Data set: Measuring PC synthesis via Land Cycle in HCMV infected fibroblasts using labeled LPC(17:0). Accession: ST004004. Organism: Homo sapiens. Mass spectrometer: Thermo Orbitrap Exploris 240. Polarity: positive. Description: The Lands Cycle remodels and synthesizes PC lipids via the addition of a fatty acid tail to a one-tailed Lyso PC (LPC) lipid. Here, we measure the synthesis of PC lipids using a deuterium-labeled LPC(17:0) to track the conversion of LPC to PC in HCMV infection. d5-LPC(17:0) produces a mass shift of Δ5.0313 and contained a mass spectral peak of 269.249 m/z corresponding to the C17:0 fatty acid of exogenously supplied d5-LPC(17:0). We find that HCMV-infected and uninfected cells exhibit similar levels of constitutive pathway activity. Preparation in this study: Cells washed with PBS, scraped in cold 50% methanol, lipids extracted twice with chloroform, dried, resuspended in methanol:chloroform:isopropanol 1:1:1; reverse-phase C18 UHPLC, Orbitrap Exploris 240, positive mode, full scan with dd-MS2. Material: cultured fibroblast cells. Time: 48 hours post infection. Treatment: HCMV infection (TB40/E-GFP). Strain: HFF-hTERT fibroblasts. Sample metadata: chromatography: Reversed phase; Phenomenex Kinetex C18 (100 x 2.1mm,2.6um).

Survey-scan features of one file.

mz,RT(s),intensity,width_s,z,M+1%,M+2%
397.3113,1315,2.8e4,3,-,-,-
490.8696,1315,2.7e4,13,-,-,-
718.8376,1315,2.7e4,11,-,-,-
694.8325,1316,4.8e4,10,-,-,-
676.8646,1316,4.8e4,13,-,-,-
974.8138,1316,4.6e4,8,-,-,-
422.8822,1316,4.0e4,13,-,-,-
663.4962,1316,3.4e4,15,-,-,-
896.7999,1316,3.3e4,9,-,-,-
880.8274,1316,2.8e4,6,-,-,-
445.9834,1316,2.8e4,18,-,-,-
514.8754,1316,2.5e4,11,-,-,-
855.8294,1316,4.2e4,11,-,-,-
641.8377,1316,3.4e4,9,-,-,-
446.8879,1316,3.4e4,17,-,-,-
290.2690,1316,2.9e4,26,-,-,-
923.8159,1316,2.9e4,7,-,-,-
467.2213,1316,2.8e4,18,-,-,-
398.1940,1316,2.7e4,13,-,-,-
626.8453,1316,2.4e4,9,-,-,-
830.8079,1316,2.4e4,7,-,-,-
787.8421,1317,4.2e4,12,-,-,-
511.3975,1317,3.7e4,11,-,-,-
744.8521,1318,5.2e4,11,-,-,-
651.8670,1318,4.2e4,12,-,-,-
242.9255,1318,3.9e4,16,-,-,-
415.2726,1318,3.1e4,44,-,-,-
411.3075,1318,2.8e4,11,-,-,-
492.4280,1318,2.7e4,6,-,-,-
425.1743,1318,3.6e4,26,-,-,-
762.8202,1318,3.4e4,12,-,-,-
608.4367,1318,2.5e4,13,-,-,-
696.8469,1319,5.7e4,12,-,-,-
764.8346,1319,5.4e4,9,-,-,-
583.8792,1319,4.5e4,12,-,-,-
560.8720,1319,4.4e4,14,-,-,-
832.8218,1319,3.8e4,11,-,-,-
515.8917,1319,3.7e4,14,-,-,-
1042.8017,1319,3.5e4,7,-,-,-
650.8502,1319,2.6e4,11,-,-,-
236.1726,1319,2.4e4,6,-,-,-
439.1884,1319,4.3e4,18,-,-,-
356.9095,1319,2.8e4,20,-,-,-
546.3602,1319,2.4e4,8,-,-,-
628.8593,1320,5.7e4,12,-,-,-
786.8253,1320,2.9e4,7,-,-,-
492.8845,1322,5.8e4,16,-,-,-
429.2403,1323,6.0e4,20,1,39,-
404.9147,1324,2.7e4,14,-,-,-
513.8429,1333,5.7e4,5,1,16,-
379.0140,1342,3.1e4,7,-,-,-
294.8784,1344,2.7e4,41,-,-,-
284.8699,1350,2.6e4,21,-,-,-
306.8519,1350,3.2e4,21,-,-,-
226.8910,1355,3.3e4,62,-,-,-
513.8427,1357,5.1e4,3,-,-,-
379.0140,1357,4.7e4,3,-,-,-
330.8448,1357,3.2e4,3,-,-,-
350.9827,1357,3.1e4,5,-,-,-
513.8428,1365,3.8e4,3,-,-,-
919.3336,1368,3.2e4,5,-,-,-
920.8081,1370,3.8e4,12,2,63,-
918.3300,1371,5.7e4,15,2,80,-
513.8431,1372,3.8e4,3,-,-,-
379.0140,1372,3.5e4,9,-,-,-
923.2855,1372,2.6e4,19,1,52,-
486.8675,1396,2.6e4,86,-,-,-
232.9282,1408,4.1e4,84,-,-,-
418.8800,1423,4.7e4,91,-,-,-
278.8932,1432,2.4e4,19,-,-,-
220.9346,1444,2.7e4,79,-,-,-
908.2588,1507,2.4e4,21,-,-,-
203.9906,1560,2.7e4,88,-,-,-
204.9870,1572,3.3e4,121,-,-,-
683.3193,1587,2.8e4,9,-,-,-
276.1958,1587,3.9e4,14,-,-,-
402.2083,1589,3.1e4,20,-,-,-
700.4272,1589,2.4e4,6,-,-,-
317.1723,1591,2.7e4,14,-,-,-
223.0637,1592,6.0e4,21,-,-,-
295.1903,1592,5.5e4,16,-,-,-
230.2478,1592,2.9e4,8,-,-,-
503.1074,1592,2.7e4,17,-,-,-
590.4266,1592,2.4e4,4,-,-,-
704.5156,1592,5.7e4,13,-,-,-
665.3093,1592,3.1e4,9,-,-,-
447.3469,1592,3.0e4,13,-,-,-
981.5981,1592,2.8e4,4,-,-,-
279.0933,1593,2.8e4,14,-,-,-
726.3691,1593,2.7e4,5,-,-,-
442.2952,1594,5.3e4,4,-,-,-
521.3272,1594,4.7e4,9,-,-,-
565.3535,1594,3.9e4,9,1,39,-
660.3531,1594,3.6e4,16,1,68,-
631.3928,1594,2.9e4,6,2,71,-
516.3319,1594,2.5e4,9,-,-,-
587.3666,1594,5.0e4,6,2,53,-
543.3401,1594,5.0e4,9,-,-,-
646.4733,1594,3.9e4,6,-,-,-
339.1543,1594,3.1e4,11,-,-,-
